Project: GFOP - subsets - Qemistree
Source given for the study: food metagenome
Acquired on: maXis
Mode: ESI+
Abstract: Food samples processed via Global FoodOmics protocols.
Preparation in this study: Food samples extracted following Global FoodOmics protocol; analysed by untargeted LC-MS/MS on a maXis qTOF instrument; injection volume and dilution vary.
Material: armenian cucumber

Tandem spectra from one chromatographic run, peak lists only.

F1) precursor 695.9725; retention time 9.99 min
Big peaks [20-100%]: 87.043 / 262.251 / 359.208 / 417.245 / 475.284 / 516.480 / 533.333 / 591.373 / 675.449 / 675.958. Mid-size peaks [5-20%]: 117.094 / 693.619.

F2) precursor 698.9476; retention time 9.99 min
Big peaks [20-100%]: 262.253 / 698.951. Mid-size peaks [5-20%]: 87.044 / 250.257 / 263.256 / 280.267 / 384.327 / 516.479 / 533.329 / 622.034 / 675.436 / 676.450. Small peaks [0-5%]: 337.102 / 401.359 / 675.957 / 696.545.

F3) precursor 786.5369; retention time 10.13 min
Big peaks [20-100%]: 786.541. Mid-size peaks [5-20%]: 337.101 / 447.291 / 621.424. Small peaks [0-5%]: 117.090 / 175.134 / 184.074 / 186.122 / 365.137 / 389.256 / 448.304 / 563.373 / 679.459 / 737.519.

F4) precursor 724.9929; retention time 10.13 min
Big peaks [20-100%]: 87.044 / 200.120 / 203.125 / 261.171 / 337.103 / 341.197 / 359.201 / 417.243 / 475.289 / 533.328 / 649.415 / 704.469.

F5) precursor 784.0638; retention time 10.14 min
Big peaks [20-100%]: 87.045 / 117.088 / 140.067 / 157.125 / 175.129 / 184.074 / 215.147 / 233.178 / 244.165 / 273.185 / 337.105 / 365.135 / 389.260 / 447.292 / 505.330 / 563.369 / 621.422 / 679.451 / 738.495.

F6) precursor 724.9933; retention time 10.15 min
Big peaks [20-100%]: 87.045 / 117.090 / 157.121 / 175.132 / 200.121 / 261.171 / 337.098 / 359.205 / 417.246 / 475.295 / 533.324 / 534.330 / 591.366 / 704.468 / 704.976 / 705.476 / 707.461.

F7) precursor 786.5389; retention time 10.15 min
Big peaks [20-100%]: 786.537. Mid-size peaks [5-20%]: 117.091 / 389.250 / 737.508. Small peaks [0-5%]: 99.083 / 157.102 / 157.123 / 175.131 / 184.073 / 186.126 / 233.177 / 313.197 / 337.098 / 365.137 / 447.303 / 505.343 / 506.335 / 563.356 / 563.384 / 621.412 / 679.466 / 784.558.

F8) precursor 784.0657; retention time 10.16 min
Big peaks [20-100%]: 115.076 / 117.094 / 157.103 / 175.135 / 184.071 / 284.814 / 337.107 / 365.132 / 371.240 / 389.246 / 447.297 / 448.296 / 505.337 / 563.375 / 564.382 / 621.431 / 622.419 / 737.498.

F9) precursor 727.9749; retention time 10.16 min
Big peaks [20-100%]: 727.973. Mid-size peaks [5-20%]: 87.046 / 417.242 / 475.288 / 533.331 / 591.374 / 622.025 / 704.972. Small peaks [0-5%]: 200.121 / 203.126 / 337.103 / 592.375 / 649.417 / 704.459.

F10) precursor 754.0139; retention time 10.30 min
Big peaks [20-100%]: 87.043 / 99.080 / 117.093 / 200.119 / 313.265 / 335.257 / 336.261 / 337.107 / 359.204 / 417.245 / 475.288 / 533.329 / 534.327 / 591.367 / 649.414 / 707.452 / 733.476.

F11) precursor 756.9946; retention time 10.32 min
Big peaks [20-100%]: 756.994. Mid-size peaks [5-20%]: 87.046 / 337.103 / 417.246 / 475.290 / 591.371 / 755.462. Small peaks [0-5%]: 157.124 / 200.117 / 229.149 / 313.273 / 359.203 / 399.241 / 533.327 / 534.329 / 649.410 / 650.398 / 707.457 / 733.481 / 733.992.

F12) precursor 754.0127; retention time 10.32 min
Big peaks [20-100%]: 87.044 / 115.076 / 157.124 / 203.133 / 215.165 / 229.142 / 335.265 / 337.104 / 359.211 / 417.246 / 473.274 / 475.288 / 533.331 / 591.363 / 649.412 / 707.461 / 708.456 / 754.018.

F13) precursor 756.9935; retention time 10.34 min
Big peaks [20-100%]: 756.994. Mid-size peaks [5-20%]: 87.044 / 200.120 / 337.100 / 475.287 / 533.330 / 591.372 / 649.406 / 755.451. Small peaks [0-5%]: 341.190 / 365.141 / 417.250 / 534.328 / 707.443 / 733.499 / 733.997.

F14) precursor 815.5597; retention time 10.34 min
Big peaks [20-100%]: 337.104 / 815.560. Mid-size peaks [5-20%]: 117.092 / 157.102 / 175.132 / 186.124 / 338.108 / 389.256 / 563.374 / 621.415 / 679.456 / 737.505. Small peaks [0-5%]: 81.031 / 87.042 / 115.074 / 215.144 / 233.174 / 331.211 / 447.285 / 505.327 / 506.318 / 564.378 / 680.459 / 795.542 / 796.544.

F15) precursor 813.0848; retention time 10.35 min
Big peaks [20-100%]: 337.104 / 338.106 / 447.292 / 563.379. Mid-size peaks [5-20%]: 115.074 / 117.091 / 175.128 / 176.138 / 184.071 / 186.127 / 215.150 / 233.175 / 389.250 / 448.283 / 505.331 / 621.445 / 737.506.

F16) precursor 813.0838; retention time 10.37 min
Big peaks [20-100%]: 115.074 / 117.088 / 157.104 / 175.136 / 186.124 / 195.149 / 233.172 / 337.103 / 338.104 / 387.238 / 389.251 / 447.292 / 505.341 / 563.375 / 621.410 / 622.432 / 737.513.

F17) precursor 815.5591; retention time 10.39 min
Big peaks [20-100%]: 815.562. Mid-size peaks [5-20%]: 117.091 / 337.103 / 389.251 / 447.292 / 737.502. Small peaks [0-5%]: 157.106 / 175.135 / 186.120 / 233.178 / 338.102 / 505.330 / 506.345 / 561.361 / 563.376 / 621.422 / 679.456 / 795.559.

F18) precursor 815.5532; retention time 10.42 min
Big peaks [20-100%]: 815.560. Mid-size peaks [5-20%]: 337.102 / 338.100 / 389.251 / 447.293 / 563.376 / 621.414 / 679.462.

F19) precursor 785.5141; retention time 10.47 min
Big peaks [20-100%]: 785.513. Mid-size peaks [5-20%]: 87.044 / 417.249 / 475.285 / 533.327 / 591.374 / 649.412 / 765.494. Small peaks [0-5%]: 99.082 / 117.093 / 157.117 / 171.103 / 200.120 / 203.128 / 229.140 / 319.221 / 337.101 / 418.243 / 589.355 / 592.372 / 707.455 / 762.513 / 763.014 / 783.036 / 783.541.

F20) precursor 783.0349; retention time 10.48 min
Big peaks [20-100%]: 87.045 / 115.073 / 117.089 / 157.124 / 175.133 / 200.123 / 203.128 / 233.178 / 261.167 / 337.104 / 341.192 / 417.245 / 475.288 / 533.334 / 534.332 / 591.370 / 649.418 / 650.419 / 707.452 / 762.499 / 763.010 / 765.508 / 783.042. Mid-size peaks [5-20%]: 476.291.

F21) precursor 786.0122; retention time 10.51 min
Big peaks [20-100%]: 786.015. Mid-size peaks [5-20%]: 87.043 / 157.123 / 337.106 / 417.246 / 475.287 / 591.375 / 649.409 / 707.456 / 762.508. Small peaks [0-5%]: 203.133 / 233.179 / 319.216 / 359.207 / 533.327 / 592.374 / 650.414 / 763.018 / 783.521.

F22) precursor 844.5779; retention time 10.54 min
Big peaks [20-100%]: 844.581. Mid-size peaks [5-20%]: 157.106 / 337.101 / 389.254 / 447.298 / 505.338 / 563.377 / 679.452. Small peaks [0-5%]: 115.077 / 117.091 / 175.134 / 186.123 / 291.229 / 506.335 / 621.423 / 680.463 / 737.503 / 842.595.

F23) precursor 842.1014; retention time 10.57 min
Big peaks [20-100%]: 117.091 / 157.102 / 175.133 / 186.124 / 233.171 / 331.218 / 337.105 / 371.243 / 389.252 / 505.338 / 563.383 / 679.451 / 680.452 / 795.545. Mid-size peaks [5-20%]: 447.293 / 621.432 / 737.499.

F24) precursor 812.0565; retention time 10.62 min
Big peaks [20-100%]: 81.031 / 87.042 / 99.081 / 115.073 / 157.120 / 175.132 / 200.121 / 203.128 / 229.140 / 233.177 / 261.170 / 337.098 / 341.195 / 417.242 / 475.284 / 476.294 / 533.333 / 591.372 / 649.409 / 707.454 / 765.487 / 766.508 / 791.549 / 792.032.

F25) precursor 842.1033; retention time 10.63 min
Big peaks [20-100%]: 157.115 / 175.130 / 176.138 / 215.147 / 337.105 / 365.135 / 447.288 / 505.329 / 561.352 / 563.372 / 621.414 / 679.471.

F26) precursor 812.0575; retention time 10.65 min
Big peaks [20-100%]: 87.044 / 99.080 / 157.121 / 175.133 / 200.119 / 203.128 / 229.141 / 233.173 / 261.165 / 319.209 / 337.109 / 341.194 / 359.202 / 399.243 / 417.249 / 475.292 / 533.330 / 591.372 / 649.408 / 650.415 / 705.446 / 707.449 / 708.453 / 765.483 / 791.519. Mid-size peaks [5-20%]: 117.089 / 258.162 / 291.215 / 766.495 / 812.066.

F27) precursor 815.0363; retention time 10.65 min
Big peaks [20-100%]: 815.036. Mid-size peaks [5-20%]: 417.251 / 475.292 / 533.326 / 591.372 / 707.451 / 791.527. Small peaks [0-5%]: 81.032 / 87.043 / 115.078 / 175.130 / 200.122 / 203.127 / 229.141 / 258.164 / 337.105 / 341.194 / 359.202 / 418.249 / 476.293 / 534.330 / 592.376 / 649.403 / 650.419 / 708.457 / 765.509 / 766.501 / 792.028 / 812.055 / 812.562.

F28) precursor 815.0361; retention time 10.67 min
Big peaks [20-100%]: 815.035. Mid-size peaks [5-20%]: 87.045 / 337.111 / 417.243 / 475.291 / 591.375 / 649.412 / 707.456. Small peaks [0-5%]: 99.079 / 117.092 / 200.122 / 203.120 / 229.143 / 258.157 / 319.210 / 359.210 / 533.326 / 534.337 / 650.414 / 708.458 / 765.500 / 766.507 / 791.524 / 792.046 / 812.548 / 813.060.

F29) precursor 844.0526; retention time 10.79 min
Big peaks [20-100%]: 844.056. Mid-size peaks [5-20%]: 87.043 / 417.248 / 475.286 / 533.329 / 591.374 / 649.414. Small peaks [0-5%]: 99.082 / 157.121 / 200.122 / 206.137 / 261.169 / 287.183 / 319.211 / 337.101 / 338.110 / 341.190 / 359.204 / 418.248 / 476.293 / 534.322 / 650.420 / 707.456 / 709.465 / 765.501 / 766.493 / 820.545 / 823.541 / 824.538 / 841.082 / 841.583 / 842.080.

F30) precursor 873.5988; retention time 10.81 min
Big peaks [20-100%]: 873.601. Mid-size peaks [5-20%]: 157.116 / 175.132 / 337.101 / 447.292 / 563.376 / 621.414 / 679.462. Small peaks [0-5%]: 99.082 / 186.125 / 233.177 / 448.301 / 505.326 / 737.497 / 795.553 / 843.560 / 844.050 / 844.563 / 871.122.

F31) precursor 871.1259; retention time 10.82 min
Big peaks [20-100%]: 108.083 / 117.091 / 157.102 / 157.122 / 175.131 / 186.125 / 206.139 / 233.176 / 331.218 / 337.107 / 365.133 / 389.258 / 447.293 / 505.334 / 563.372 / 621.424 / 622.421 / 679.446 / 737.493 / 795.545 / 853.581.

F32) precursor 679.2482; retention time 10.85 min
Big peaks [20-100%]: 337.103 / 365.135 / 366.137. Mid-size peaks [5-20%]: 338.107 / 367.142 / 677.423.

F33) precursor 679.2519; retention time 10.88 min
Big peaks [20-100%]: 337.106 / 365.135. Mid-size peaks [5-20%]: 338.107 / 366.141 / 677.407. Small peaks [0-5%]: 339.109.

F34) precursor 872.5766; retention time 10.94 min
Big peaks [20-100%]: 872.575. Mid-size peaks [5-20%]: 87.044 / 200.124 / 319.207 / 417.244 / 475.289 / 533.328 / 591.374 / 649.415 / 823.533. Small peaks [0-5%]: 117.095 / 157.122 / 171.099 / 203.131 / 229.140 / 258.162 / 337.103 / 359.197 / 365.135 / 476.296 / 592.382 / 707.457 / 708.456 / 765.485 / 766.488 / 824.537 / 849.578 / 870.104 / 870.597.

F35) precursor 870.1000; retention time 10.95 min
Big peaks [20-100%]: 87.044 / 99.080 / 117.093 / 157.122 / 200.124 / 203.127 / 258.167 / 291.219 / 337.108 / 359.202 / 365.136 / 415.234 / 417.249 / 475.289 / 476.293 / 533.321 / 591.366 / 649.414 / 650.414 / 707.453 / 708.453 / 765.495 / 766.499 / 823.542 / 824.555 / 844.054 / 870.110.

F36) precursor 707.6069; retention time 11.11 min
Big peaks [20-100%]: 365.134 / 707.604. Mid-size peaks [5-20%]: 337.103 / 366.137. Small peaks [0-5%]: 705.460 / 705.597.

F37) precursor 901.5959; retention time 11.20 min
Big peaks [20-100%]: 901.594. Mid-size peaks [5-20%]: 200.122 / 475.290 / 533.327 / 591.369 / 649.409 / 707.453 / 765.502 / 899.616. Small peaks [0-5%]: 87.045 / 99.080 / 115.076 / 203.133 / 206.134 / 417.249 / 418.253 / 534.326 / 592.378 / 650.421 / 708.461 / 763.463 / 823.522 / 824.543 / 881.585 / 899.116.

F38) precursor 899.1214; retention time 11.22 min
Big peaks [20-100%]: 87.043 / 117.087 / 157.121 / 175.134 / 203.128 / 337.102 / 417.252 / 533.335 / 591.370 / 649.414 / 650.418 / 707.453.

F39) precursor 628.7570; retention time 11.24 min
Big peaks [20-100%]: 628.758. Mid-size peaks [5-20%]: 409.263 / 505.331 / 621.423. Small peaks [0-5%]: 186.123 / 371.245 / 389.240 / 447.302 / 458.291 / 525.349 / 563.373 / 625.392 / 626.401.

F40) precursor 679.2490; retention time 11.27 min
Big peaks [20-100%]: 337.105 / 365.136 / 366.140. Mid-size peaks [5-20%]: 338.109 / 677.404. Small peaks [0-5%]: 367.141.
